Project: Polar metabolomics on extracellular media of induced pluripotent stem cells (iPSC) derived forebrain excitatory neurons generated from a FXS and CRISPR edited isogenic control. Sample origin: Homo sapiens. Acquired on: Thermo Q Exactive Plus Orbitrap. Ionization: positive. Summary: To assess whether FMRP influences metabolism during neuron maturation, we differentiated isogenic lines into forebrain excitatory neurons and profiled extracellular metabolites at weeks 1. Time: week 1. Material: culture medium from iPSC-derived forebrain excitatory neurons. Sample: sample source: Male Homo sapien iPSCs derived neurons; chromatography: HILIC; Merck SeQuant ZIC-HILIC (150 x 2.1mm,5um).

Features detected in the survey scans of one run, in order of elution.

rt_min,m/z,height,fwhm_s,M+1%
6.25,201.160,4.4e4,14,-
6.25,165.114,3.7e4,13,-
6.27,124.087,3.4e5,36,-
6.27,168.138,2.8e5,47,-
6.27,140.082,2.1e5,35,-
6.27,202.180,1.9e5,56,-
6.27,143.082,1.8e5,33,-
6.27,188.128,1.8e5,26,-
6.27,277.199,1.8e5,32,-
6.27,160.060,1.7e5,14,-
6.27,173.071,1.6e5,30,-
6.27,226.107,1.4e5,23,-
6.27,216.066,1.3e5,36,-
6.27,138.066,1.2e5,33,-
6.27,151.098,1.1e5,20,-
6.27,232.040,8.9e4,17,-
6.27,117.066,7.4e4,20,-
6.27,185.071,7.4e4,26,-
6.27,213.066,6.8e4,17,-
6.27,120.066,6.5e4,22,-
6.27,161.071,6.3e4,22,-
6.27,98.097,6.3e4,16,-
6.27,144.113,5.4e4,29,-
6.27,170.092,5.2e4,19,-
6.27,416.373,5.1e4,23,-
6.27,194.129,5.1e4,16,-
6.27,91.095,5.0e4,14,-
6.27,225.124,4.1e4,16,-
6.27,165.139,4.1e4,19,-
6.30,144.982,3.9e5,35,-
6.30,123.055,3.3e5,36,-
6.30,329.064,1.7e5,37,-
6.30,102.128,1.5e5,50,-
6.30,161.096,1.0e5,26,-
6.30,152.082,1.0e5,23,-
6.30,222.112,8.5e4,19,-
6.30,365.207,8.3e4,39,-
6.30,428.149,8.0e4,20,-
6.30,210.133,7.5e4,32,-
6.30,124.041,6.7e4,29,-
6.30,388.342,6.3e4,19,-
6.30,137.984,5.6e4,14,-
6.30,150.066,4.1e4,9,-
6.32,149.023,2.7e5,54,-
6.32,141.051,8.1e4,19,-
6.32,72.045,5.9e4,29,-
6.32,240.142,5.7e4,22,-
6.32,209.128,5.7e4,13,-
6.32,166.975,4.1e4,13,-
6.35,141.066,1.5e5,46,-
6.35,148.097,1.5e5,46,-
6.35,330.061,1.4e5,35,-
6.35,405.199,8.4e4,19,-
6.35,105.074,6.9e4,27,-
6.35,125.038,6.9e4,32,-
6.35,212.033,6.3e4,16,-
6.35,282.119,5.9e4,23,-
6.35,270.217,5.3e4,10,-
6.35,112.059,4.2e4,19,-
6.35,201.066,4.2e4,10,-
6.35,137.059,3.9e4,9,-
6.37,130.086,4.7e5,23,-
6.37,128.954,4.0e5,16,-
6.37,162.112,3.8e5,14,-
6.37,294.599,2.1e5,16,23
6.37,193.118,2.0e5,14,-
6.37,99.056,1.9e5,37,-
6.37,588.191,1.8e5,19,-
6.37,164.067,1.7e5,36,-
6.37,137.082,1.4e5,35,-
6.37,139.087,1.2e5,45,-
6.37,150.077,1.1e5,35,-
6.37,151.098,1.0e5,14,-
6.37,170.081,7.9e4,19,-
6.37,89.108,7.3e4,23,-
6.37,158.986,6.2e4,29,-
6.37,156.981,5.9e4,10,-
6.37,145.069,4.7e4,16,-
6.37,240.170,4.4e4,12,-
6.37,100.051,3.9e4,7,-
6.40,110.072,3.6e5,35,-
6.40,115.123,3.6e5,40,-
6.40,220.040,1.0e5,25,-
6.40,179.093,8.5e4,36,-
6.40,122.081,8.0e4,22,-
6.40,144.927,6.6e4,10,-
6.40,428.275,6.2e4,17,-
6.40,221.074,6.1e4,10,-
6.40,189.066,5.3e4,10,-
6.40,178.072,4.4e4,10,-
6.42,76.076,1.4e5,40,-
6.42,166.107,8.7e4,13,-
6.42,237.052,7.8e4,9,-
6.42,198.124,6.4e4,30,-
6.44,198.080,1.5e5,47,-
6.44,228.086,1.4e5,14,-
6.44,212.085,1.4e5,12,-
6.44,128.082,8.4e4,30,-
6.44,164.093,6.5e4,17,-
6.44,114.128,6.2e4,27,-
6.44,105.066,4.7e4,10,-
6.44,146.165,4.6e4,12,-
6.44,113.090,4.5e4,9,-
6.47,127.050,1.9e5,16,-
6.47,195.121,1.3e5,36,-
6.47,190.012,7.4e4,10,-
6.47,166.134,5.8e4,6,-
6.47,154.123,5.0e4,16,-
6.47,265.112,5.0e4,23,-
6.47,220.119,3.4e4,9,-
6.49,356.218,2.1e5,17,-
6.49,145.097,1.9e5,43,-
6.49,212.105,1.3e5,13,-
6.49,336.120,1.2e5,13,-
6.49,121.076,1.1e5,39,-
6.49,202.043,9.8e4,9,-
6.49,313.176,8.3e4,39,-
6.49,300.195,5.6e4,14,-
6.49,373.138,5.2e4,10,-
6.52,222.116,3.1e5,21,-
6.52,245.161,2.2e5,14,-
6.52,142.123,9.9e4,35,-
6.52,169.134,9.8e4,27,-
6.52,106.053,7.7e4,37,-
6.52,138.103,7.2e4,32,-
6.52,97.040,6.8e4,32,-
6.52,418.177,6.5e4,7,-
6.52,181.108,4.7e4,26,-
6.54,130.123,2.7e5,45,-
6.54,100.076,2.7e5,20,-
6.54,238.086,2.6e5,17,-
6.54,257.147,2.5e5,36,-
6.54,221.092,1.8e5,22,-
6.54,130.106,8.2e4,14,-
6.54,261.030,7.4e4,33,-
6.54,170.065,6.6e4,14,-
6.54,270.148,6.0e4,9,-
6.54,196.063,5.9e4,7,-
6.54,434.155,5.2e4,10,-
6.56,172.116,3.7e5,60,-
6.56,222.108,2.6e5,14,-
6.56,374.213,2.5e5,14,-
6.56,320.143,1.7e5,11,-
6.56,300.105,1.3e5,16,-
6.56,500.296,1.3e5,16,-
6.56,189.123,1.3e5,22,-
6.56,170.096,1.2e5,10,-
6.56,315.062,7.3e4,7,-
6.56,146.118,7.3e4,30,-
6.56,488.395,6.5e4,9,-
6.59,76.095,5.0e5,13,-
6.59,313.067,3.3e5,9,-
6.59,96.081,3.2e5,14,-
6.59,175.119,7.5e4,19,-
6.59,94.066,7.0e4,35,-
6.61,291.085,5.0e5,10,-
6.61,278.123,4.6e5,17,-
6.61,196.058,4.1e5,11,-
6.61,298.161,3.3e5,14,-
6.61,72.062,2.1e5,11,-
6.61,405.116,1.9e5,11,-
6.61,72.087,1.7e5,13,-
6.61,301.111,1.3e5,13,-
6.61,271.129,9.3e4,13,-
6.61,213.160,9.2e4,32,-
6.61,277.191,8.7e4,10,-
6.61,329.102,7.5e4,10,-
6.63,72.087,4.1e5,9,-
6.63,72.075,3.2e5,7,-
6.63,118.127,2.4e5,14,-
6.63,72.101,2.3e5,14,-
6.63,222.097,2.1e5,19,-
6.63,72.074,1.2e5,9,-
6.63,72.089,1.1e5,14,-
6.63,260.113,1.1e5,13,-
6.63,288.192,9.8e4,13,-
6.66,100.112,5.1e5,23,-
6.66,297.159,5.0e5,4,-
6.66,72.084,4.1e5,10,-
6.66,283.070,3.4e5,27,-
6.66,156.991,2.5e5,19,-
6.66,118.066,1.8e5,13,-
6.66,200.184,1.6e5,53,-
6.66,103.055,1.5e5,49,-
6.66,372.319,1.4e5,49,-
6.66,256.059,1.3e5,16,-
6.66,198.112,1.2e5,17,-
6.66,237.196,1.0e5,42,-
6.66,112.100,8.0e4,13,-
6.68,118.103,1.5e5,11,-
6.68,190.144,1.2e5,16,-
6.68,272.020,8.8e4,11,-
6.71,364.100,3.1e5,16,-
6.71,174.128,1.6e5,50,-
6.73,330.115,2.7e5,19,-
6.73,203.223,1.0e5,27,-
6.80,79.042,4.8e5,34,-
6.80,182.092,3.5e5,20,-
6.80,390.148,3.4e5,13,-
6.80,365.105,2.0e5,11,-
